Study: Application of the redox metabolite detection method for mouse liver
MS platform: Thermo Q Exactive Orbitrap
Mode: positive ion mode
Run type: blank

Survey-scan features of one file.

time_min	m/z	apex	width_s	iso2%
0.17	229.235	3.1e4	20	-
0.19	562.252	3.1e4	15	-
0.22	326.378	3.1e4	26	-
0.34	225.185	3.1e4	15	-
0.37	158.013	2.9e4	12	-
0.39	195.078	3.0e4	11	-
0.39	319.078	2.7e4	11	-
0.42	665.465	2.7e4	14	-
0.44	352.306	2.4e4	9	-
0.47	333.300	2.8e4	15	-
0.49	158.081	2.8e4	12	-
0.52	242.284	3.0e4	32	-
0.52	226.097	2.6e4	14	-
0.54	413.266	2.9e4	6	-
0.59	146.081	2.4e4	17	-
0.62	172.141	3.0e4	11	-
0.62	204.159	3.0e4	9	-
0.64	198.113	2.5e4	12	-
0.69	205.137	3.1e4	21	-
0.69	187.097	3.0e4	21	-
0.69	252.159	2.9e4	29	-
0.72	388.393	3.1e4	23	-
0.72	227.128	3.1e4	11	-
0.72	175.119	3.0e4	32	-
0.72	225.185	2.9e4	11	-
0.72	211.133	2.8e4	15	-
0.72	277.180	2.7e4	21	-
0.74	184.133	3.0e4	27	-
0.77	408.368	2.6e4	18	-
0.77	237.225	2.6e4	27	-
0.77	333.300	2.4e4	6	-
0.80	490.401	3.0e4	12	-
0.80	752.514	2.9e4	11	-
0.80	178.131	2.9e4	9	-
0.82	425.364	3.0e4	32	-
0.85	158.081	2.9e4	9	-
0.90	160.097	3.0e4	18	-
0.90	280.175	2.8e4	17	-
0.90	138.066	2.8e4	14	-
0.90	204.123	2.6e4	24	-
0.92	133.086	2.7e4	21	-
0.95	850.781	2.8e4	6	-
0.95	149.014	2.7e4	20	-
0.97	154.086	2.7e4	11	-
0.97	213.148	2.6e4	15	-
0.97	127.016	2.4e4	14	-
1.00	229.086	3.1e4	47	-
1.00	319.078	2.9e4	12	-
1.00	209.013	2.9e4	21	-
1.00	878.812	2.5e4	47	-
1.02	242.175	3.0e4	24	-
1.05	158.190	3.0e4	39	-
1.07	684.612	2.8e4	24	-
1.12	355.117	2.9e4	12	-
1.15	178.131	3.0e4	35	-
1.15	154.086	2.8e4	17	-
1.17	140.071	2.7e4	11	-
1.20	319.284	2.8e4	21	-
1.20	118.069	2.6e4	30	-
1.22	230.175	3.0e4	32	-
1.22	850.782	2.8e4	11	-
1.22	346.031	2.6e4	12	-
1.25	280.175	3.1e4	12	-
1.25	493.408	2.8e4	35	-
1.25	242.284	2.6e4	12	-
1.32	216.196	2.9e4	17	-
1.32	233.211	2.9e4	14	-
1.32	447.396	2.7e4	18	-
1.32	238.180	2.6e4	12	-
1.32	326.147	2.6e4	12	-
1.35	546.463	2.6e4	12	-
1.37	372.319	2.7e4	72	-
1.37	152.071	2.5e4	11	-
1.42	227.164	2.9e4	12	-
1.42	127.015	2.5e4	8	-
1.45	334.338	2.7e4	26	-
1.47	229.143	2.3e4	26	-
1.50	203.082	2.9e4	35	-
1.50	305.303	2.5e4	11	-
1.52	101.107	3.0e4	14	-
1.52	91.054	2.9e4	14	-
1.52	462.362	2.7e4	11	-
1.52	510.311	2.6e4	17	-
1.52	204.159	2.3e4	12	-
1.55	319.284	3.1e4	11	-
1.55	146.081	2.8e4	15	-
1.55	794.722	2.6e4	20	-
1.55	525.268	2.6e4	11	-
1.55	184.133	2.4e4	15	-
1.57	270.279	2.9e4	8	-
1.57	796.736	2.3e4	15	-
1.60	154.086	2.9e4	12	-
1.62	332.279	3.1e4	38	-
1.67	203.184	2.9e4	54	-
1.70	251.164	3.0e4	60	-
1.73	196.126	2.5e4	6	-
1.78	280.175	3.0e4	45	-
1.78	255.232	2.9e4	35	-
1.78	293.196	2.3e4	11	-
1.80	158.190	3.0e4	14	-
1.80	494.351	2.9e4	21	-
1.80	209.190	2.5e4	21	-
1.83	245.175	3.0e4	20	-
1.83	220.182	2.6e4	24	-
1.85	425.364	3.0e4	27	-
1.85	203.082	2.9e4	23	-
1.85	300.201	2.8e4	27	-
1.85	175.119	2.6e4	18	-
1.85	225.148	2.4e4	14	-
1.90	333.300	3.1e4	65	-
1.90	326.378	2.9e4	30	-
1.95	319.078	2.9e4	35	-
1.98	272.258	3.1e4	24	-
1.98	600.468	2.6e4	41	-
2.00	529.421	2.7e4	21	-
2.00	344.035	2.4e4	35	-
2.03	164.921	3.0e4	33	-
2.03	138.066	2.5e4	11	-
2.03	165.113	2.3e4	18	-
2.05	124.076	3.0e4	32	-
2.05	447.396	2.8e4	14	-
2.05	408.368	2.8e4	12	-
2.05	140.002	2.7e4	9	-
2.05	152.107	2.7e4	15	-
2.05	293.196	2.6e4	11	-
2.05	242.175	2.5e4	11	-
2.08	136.062	3.1e4	39	-
2.08	420.264	3.1e4	18	-
2.10	364.137	3.0e4	36	-
2.10	374.063	2.8e4	32	-
2.10	326.146	2.7e4	11	-
2.10	209.013	2.5e4	14	-
2.13	874.783	2.5e4	24	-
2.15	236.060	3.0e4	21	-
2.15	227.128	2.9e4	42	-
2.15	158.081	2.7e4	41	-
2.15	165.091	2.7e4	27	-
2.15	425.364	2.6e4	14	-
2.15	908.256	2.2e4	15	-
2.18	164.143	3.0e4	36	-
2.18	445.120	3.0e4	9	-
2.18	182.191	2.8e4	23	-
2.18	211.133	2.8e4	11	-
2.18	166.108	2.8e4	9	-
2.18	213.149	2.5e4	9	-
2.20	173.118	3.1e4	86	-
2.20	111.055	2.9e4	11	-
2.20	170.154	2.5e4	26	-
2.20	201.149	2.3e4	18	-
2.23	305.303	2.9e4	14	-
2.23	91.054	2.9e4	21	-
2.23	220.133	2.7e4	18	-
2.23	848.768	2.3e4	14	-
2.25	279.180	2.8e4	27	-
2.28	284.331	2.9e4	60	-
2.28	233.211	2.8e4	26	-
2.28	198.113	2.4e4	12	-
2.28	241.216	2.2e4	9	-
2.30	237.185	3.0e4	15	-
2.30	267.172	2.7e4	18	-
2.30	154.123	2.5e4	12	-
2.30	137.133	2.3e4	20	-
2.33	89.071	3.0e4	44	-
2.33	346.032	2.2e4	8	-
2.35	81.045	3.0e4	8	-
2.35	225.185	2.3e4	23	-
2.35	177.141	2.2e4	9	-
2.38	473.264	2.8e4	17	-
2.40	152.107	2.8e4	11	-
2.43	270.279	3.0e4	27	-
2.43	900.799	2.7e4	14	-
2.45	203.082	2.6e4	11	-
2.45	294.264	2.4e4	17	-
2.48	408.368	3.0e4	42	-
2.48	167.045	2.8e4	15	-
2.48	494.352	2.7e4	15	-
2.48	216.196	2.7e4	18	-
2.48	260.149	2.6e4	12	-
2.48	371.163	2.6e4	14	-
2.48	452.395	2.4e4	18	-
2.48	329.160	2.3e4	9	-
2.50	493.408	2.4e4	18	-
2.53	140.071	2.5e4	12	-
2.53	137.096	2.4e4	39	-
2.53	198.113	2.2e4	17	-
2.56	238.180	3.0e4	32	-
2.58	266.160	2.8e4	33	-
2.58	364.342	2.8e4	14	-
2.58	175.112	2.7e4	21	-
2.58	229.086	2.1e4	9	-
2.61	153.132	3.0e4	20	-
2.61	124.076	2.7e4	12	-
2.61	147.984	2.7e4	27	-
2.61	262.165	2.1e4	18	-
2.63	203.184	3.1e4	51	-
2.63	180.102	3.0e4	45	-
2.63	184.133	2.9e4	29	-
2.63	202.922	2.7e4	12	-
2.63	187.097	2.7e4	18	-
2.63	141.051	2.6e4	14	-
2.63	204.160	2.3e4	14	-
2.63	182.009	2.2e4	20	-
2.66	665.465	3.0e4	38	-
2.68	167.143	2.5e4	32	-
2.71	199.001	3.1e4	14	-
2.71	220.182	3.0e4	33	-
2.71	248.113	1.9e4	11	-
2.73	904.827	2.7e4	12	-
2.76	178.131	3.0e4	86	-
2.76	164.143	2.5e4	63	-
2.76	346.031	2.3e4	24	-
2.76	137.133	2.0e4	21	-
2.78	111.055	2.9e4	21	-
2.78	207.123	2.7e4	17	-
2.81	326.147	2.6e4	14	-
2.81	546.464	2.5e4	21	-
2.81	211.133	2.1e4	12	-
2.83	238.165	3.1e4	89	-
2.83	118.069	3.1e4	92	-
2.83	83.086	2.7e4	12	-
2.83	284.331	2.4e4	29	-
2.86	319.078	2.7e4	15	-
2.88	462.362	3.1e4	24	-
2.88	441.297	2.9e4	41	-
2.88	186.113	2.8e4	89	-
2.88	600.468	2.5e4	33	-
2.91	211.096	2.9e4	11	-
2.93	74.097	2.8e4	24	-
2.93	158.081	2.2e4	18	-
2.96	236.149	3.0e4	30	-
2.96	293.195	2.8e4	9	-
2.96	115.123	2.8e4	12	-
2.96	157.134	2.8e4	44	-
2.96	165.091	2.8e4	27	-
2.96	319.284	2.8e4	32	-
2.96	352.306	2.7e4	18	-
2.96	663.453	2.5e4	14	-
2.96	229.143	2.4e4	12	-
2.98	203.082	2.6e4	29	-
2.98	476.198	2.4e4	15	-
2.98	445.335	2.2e4	12	-
3.01	220.178	3.0e4	33	-
3.01	245.175	2.9e4	24	-
3.01	361.222	2.8e4	15	-
3.03	874.783	3.0e4	29	-
3.03	552.216	2.8e4	75	-
3.03	244.933	2.6e4	27	-
3.03	267.172	2.6e4	15	-
3.03	112.039	2.2e4	21	-
3.03	209.190	2.2e4	17	-
3.03	232.075	1.9e4	12	-
3.06	288.253	3.0e4	17	-
3.06	808.736	2.8e4	14	-
3.06	796.736	2.0e4	23	-
3.06	184.133	1.9e4	9	-
3.08	242.175	2.6e4	17	-
3.11	81.045	3.1e4	92	-
3.11	153.132	3.1e4	65	-
3.11	254.183	2.7e4	9	-
3.11	241.216	2.6e4	18	-
3.11	250.165	2.5e4	21	-
3.11	344.034	2.4e4	6	-
3.13	489.361	3.0e4	32	-
3.13	447.396	2.6e4	38	-
3.13	400.167	2.4e4	15	-
3.16	140.959	3.0e4	8	-
3.18	352.305	2.9e4	36	-
3.18	277.237	2.4e4	12	-
3.18	832.239	2.3e4	12	-
3.18	341.397	2.1e4	12	-
3.21	332.280	3.1e4	12	-
3.21	165.113	3.0e4	35	-
3.21	405.300	2.7e4	36	-
3.21	358.201	2.3e4	9	-
3.21	124.076	2.1e4	6	-
3.21	476.322	1.8e4	11	-
3.23	179.092	2.9e4	50	-
3.23	346.031	2.6e4	17	-
3.23	237.185	2.5e4	17	-
3.23	326.146	2.5e4	8	-
3.26	133.101	2.6e4	38	-
3.28	416.215	2.5e4	35	-
3.28	126.055	2.2e4	12	-
3.31	173.118	2.8e4	54	-
3.31	212.149	2.5e4	32	-
3.31	878.812	2.4e4	11	-
3.31	196.126	2.4e4	14	-
3.31	460.270	2.3e4	17	-
3.31	198.185	2.2e4	11	-
3.33	529.421	2.8e4	30	-
3.33	315.253	2.7e4	30	-
3.33	510.311	2.7e4	29	-
3.36	163.112	3.0e4	57	-
3.36	166.107	2.6e4	41	-
3.36	251.164	2.6e4	27	-
3.36	226.097	2.4e4	30	-
3.36	140.034	1.8e4	8	-
3.38	244.933	2.8e4	14	-
3.38	180.102	2.8e4	51	-
3.38	266.160	2.7e4	21	-
3.38	326.147	2.7e4	14	-
3.38	251.070	2.6e4	29	-
3.38	91.054	2.2e4	17	-
3.41	270.315	2.9e4	21	-
3.41	408.368	2.8e4	36	-
3.41	364.136	2.6e4	54	-
3.41	188.107	2.1e4	12	-
3.44	293.196	2.3e4	9	-
3.46	354.124	2.9e4	41	-
3.46	255.232	2.8e4	69	-
3.46	490.400	2.8e4	33	-
3.46	476.322	2.6e4	15	-
3.46	196.118	2.5e4	48	-
3.46	105.954	2.4e4	24	-
3.46	246.170	2.0e4	6	-
3.46	152.071	2.0e4	14	-
3.49	344.034	2.6e4	44	-
3.49	875.786	2.2e4	14	-
3.49	156.081	2.1e4	20	-
3.54	252.188	2.7e4	14	-
3.54	133.101	2.2e4	14	-
3.56	292.284	3.1e4	94	-
3.56	248.113	2.6e4	12	-
3.59	277.237	2.8e4	20	-
3.59	245.175	2.7e4	14	-
3.59	237.185	2.6e4	15	-
3.59	900.798	2.6e4	17	-
3.59	145.134	2.1e4	6	-
3.61	164.921	3.0e4	9	-
3.61	369.351	2.3e4	14	-
3.64	431.384	2.7e4	14	-
3.66	326.378	3.1e4	122	-
3.66	665.465	3.0e4	54	-
3.66	457.304	2.6e4	12	-
3.66	535.265	2.4e4	18	-
3.66	319.078	2.4e4	36	-
3.66	836.768	2.3e4	14	-
3.66	284.295	2.2e4	17	-
3.69	112.076	2.8e4	41	-
3.69	613.182	2.6e4	15	-
3.71	363.310	2.5e4	14	-
3.71	115.123	2.2e4	15	-
3.71	366.321	1.9e4	15	-
3.74	439.382	2.7e4	57	-
3.76	236.149	2.7e4	41	-
3.76	207.123	2.7e4	39	-
3.76	178.131	2.4e4	26	-
3.76	233.211	2.3e4	60	-
3.76	180.045	2.1e4	18	-
3.76	251.164	2.0e4	18	-
3.79	546.464	3.0e4	41	-
3.79	226.098	2.7e4	20	-
3.79	141.051	2.2e4	21	-
3.79	237.225	2.0e4	30	-
3.81	408.368	2.5e4	8	-
3.81	220.133	2.2e4	21	-
3.84	332.279	3.1e4	27	-
3.86	179.091	2.8e4	45	-
3.86	820.737	2.7e4	59	-
3.86	184.133	2.7e4	20	-
3.86	253.126	2.5e4	21	-
3.86	425.287	2.5e4	24	-
3.86	173.081	2.4e4	17	-
3.86	223.064	1.9e4	14	-
3.89	214.984	3.1e4	17	-
3.89	125.107	3.0e4	14	-
3.89	200.173	3.0e4	15	-
3.89	139.988	2.9e4	18	-
3.89	251.070	2.7e4	18	-
3.89	211.096	2.7e4	29	-
3.89	133.101	2.6e4	8	-
3.94	464.144	2.8e4	59	-
3.94	364.136	2.8e4	20	-
3.94	220.182	2.8e4	71	-
3.94	181.159	2.7e4	63	-
3.94	460.269	2.0e4	14	-
3.96	227.128	2.8e4	26	-
3.96	476.198	2.5e4	17	-
3.96	535.265	2.3e4	27	-
3.99	213.148	2.8e4	65	-
3.99	410.186	2.5e4	15	-
3.99	198.113	2.5e4	11	-
4.01	878.812	2.9e4	72	-
4.01	752.513	2.5e4	38	-
4.01	625.236	2.4e4	32	-
4.01	300.201	2.2e4	29	-
4.01	355.224	1.9e4	12	-
4.04	342.170	2.7e4	26	-
4.04	157.170	2.3e4	33	-
4.06	234.134	3.0e4	107	-
4.06	215.164	2.9e4	20	-
4.06	416.046	2.6e4	86	-
4.06	173.118	2.2e4	15	-
4.09	225.185	2.6e4	12	-
4.09	244.933	2.6e4	63	-
4.09	306.264	2.4e4	15	-
4.09	165.112	2.4e4	17	-
4.11	121.101	2.8e4	98	-
4.11	332.279	2.4e4	9	-
4.11	121.966	2.4e4	12	-
